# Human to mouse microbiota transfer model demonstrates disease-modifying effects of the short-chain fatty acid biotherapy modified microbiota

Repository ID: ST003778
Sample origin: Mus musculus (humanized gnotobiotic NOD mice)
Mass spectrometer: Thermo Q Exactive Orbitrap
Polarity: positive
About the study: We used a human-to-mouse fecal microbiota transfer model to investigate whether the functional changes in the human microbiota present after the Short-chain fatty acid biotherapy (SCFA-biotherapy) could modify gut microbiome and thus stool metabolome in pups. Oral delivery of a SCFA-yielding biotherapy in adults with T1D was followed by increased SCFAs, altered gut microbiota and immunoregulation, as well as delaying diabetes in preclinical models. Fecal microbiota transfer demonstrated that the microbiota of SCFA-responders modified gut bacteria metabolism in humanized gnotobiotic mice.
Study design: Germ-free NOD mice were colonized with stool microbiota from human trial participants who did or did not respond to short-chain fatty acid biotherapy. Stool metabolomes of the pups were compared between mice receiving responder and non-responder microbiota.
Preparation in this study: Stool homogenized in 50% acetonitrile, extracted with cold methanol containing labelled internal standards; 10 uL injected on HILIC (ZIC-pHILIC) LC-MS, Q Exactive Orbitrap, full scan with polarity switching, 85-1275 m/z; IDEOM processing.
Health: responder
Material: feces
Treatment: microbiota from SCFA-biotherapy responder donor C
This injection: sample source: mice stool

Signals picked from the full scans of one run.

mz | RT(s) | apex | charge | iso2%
104.107 | 678 | 2.2e6 | - | -
184.047 | 678 | 1.9e6 | - | -
186.069 | 678 | 1.9e6 | - | -
350.137 | 678 | 1.2e6 | - | -
184.087 | 678 | 1.2e6 | - | -
184.051 | 678 | 1.2e6 | - | -
114.055 | 678 | 1.1e6 | - | -
208.042 | 678 | 1.1e6 | - | -
333.116 | 679 | 5.4e6 | - | -
333.155 | 679 | 2.0e6 | - | -
305.111 | 679 | 1.1e6 | - | -
280.166 | 680 | 2.2e6 | - | -
468.172 | 680 | 1.4e6 | - | -
104.053 | 681 | 2.9e6 | - | -
296.074 | 681 | 2.6e6 | - | -
328.152 | 681 | 1.2e6 | - | -
261.181 | 682 | 1.5e6 | - | -
341.171 | 682 | 1.2e6 | - | -
191.103 | 683 | 2.9e6 | - | -
336.192 | 683 | 2.0e6 | - | -
345.130 | 683 | 1.7e6 | - | -
274.128 | 683 | 1.6e6 | - | -
291.106 | 683 | 1.4e6 | - | -
306.118 | 683 | 1.3e6 | - | -
367.150 | 683 | 1.3e6 | - | -
346.149 | 683 | 1.3e6 | - | -
184.096 | 683 | 1.2e6 | - | -
156.072 | 683 | 5.0e6 | - | -
277.119 | 683 | 4.2e6 | - | -
175.116 | 683 | 4.2e6 | - | -
303.138 | 683 | 2.3e6 | - | -
159.077 | 683 | 1.2e6 | - | -
344.092 | 683 | 1.2e6 | - | -
111.055 | 684 | 2.7e6 | - | -
314.172 | 684 | 1.8e6 | - | -
483.247 | 684 | 1.3e6 | - | -
157.098 | 684 | 1.1e6 | - | -
284.134 | 684 | 1.1e6 | - | -
357.164 | 685 | 2.4e6 | - | -
186.088 | 685 | 2.2e6 | - | -
236.114 | 685 | 2.0e6 | - | -
263.089 | 686 | 2.2e6 | - | -
241.107 | 686 | 1.9e6 | - | -
259.079 | 686 | 1.6e6 | - | -
228.048 | 686 | 1.3e6 | - | -
280.140 | 687 | 4.2e6 | - | -
246.097 | 687 | 3.4e6 | - | -
182.103 | 687 | 2.0e6 | - | -
148.061 | 687 | 1.2e6 | - | -
294.120 | 688 | 5.2e6 | - | -
276.144 | 688 | 1.7e6 | - | -
224.092 | 689 | 3.6e6 | - | -
286.141 | 689 | 2.9e6 | - | -
391.188 | 689 | 1.5e6 | - | -
206.066 | 690 | 3.0e6 | - | -
180.077 | 690 | 2.6e6 | - | -
282.109 | 690 | 1.1e6 | - | -
328.170 | 691 | 3.3e6 | - | -
251.139 | 691 | 1.9e6 | - | -
315.118 | 692 | 2.4e6 | 1 | -
231.134 | 692 | 2.0e6 | - | -
188.112 | 692 | 1.7e6 | - | -
178.108 | 693 | 2.1e6 | - | -
382.161 | 693 | 1.4e6 | - | -
187.116 | 693 | 1.3e6 | - | -
285.157 | 693 | 1.2e6 | - | -
417.190 | 693 | 1.2e6 | - | -
241.082 | 694 | 1.9e6 | - | -
173.056 | 694 | 1.4e6 | - | -
197.093 | 694 | 2.4e6 | - | -
300.106 | 694 | 1.1e6 | - | -
320.163 | 695 | 3.4e6 | 1 | -
217.069 | 695 | 1.3e6 | - | -
305.135 | 695 | 1.2e6 | - | -
176.129 | 696 | 2.7e6 | - | -
205.138 | 696 | 2.2e6 | - | -
227.079 | 696 | 1.4e6 | - | -
298.114 | 696 | 1.2e6 | - | -
342.156 | 696 | 1.1e6 | - | -
138.055 | 697 | 3.9e6 | - | -
293.113 | 697 | 3.2e6 | - | -
140.082 | 697 | 2.9e6 | - | -
226.082 | 697 | 1.1e6 | - | -
256.130 | 698 | 2.7e6 | - | -
173.129 | 698 | 1.6e6 | - | -
270.109 | 698 | 1.2e6 | - | -
356.146 | 698 | 1.1e6 | - | -
178.071 | 698 | 1.1e6 | - | -
186.077 | 699 | 5.7e6 | - | -
206.103 | 699 | 5.5e6 | - | -
303.065 | 699 | 2.2e6 | - | -
346.180 | 699 | 2.1e6 | - | -
144.066 | 699 | 1.8e6 | - | -
203.140 | 699 | 1.1e6 | - | -
239.090 | 699 | 1.1e6 | - | -
284.112 | 700 | 1.8e6 | - | -
355.162 | 700 | 1.5e6 | - | -
207.087 | 700 | 1.1e6 | - | -
127.039 | 700 | 1.1e6 | - | -
189.142 | 701 | 2.2e6 | - | -
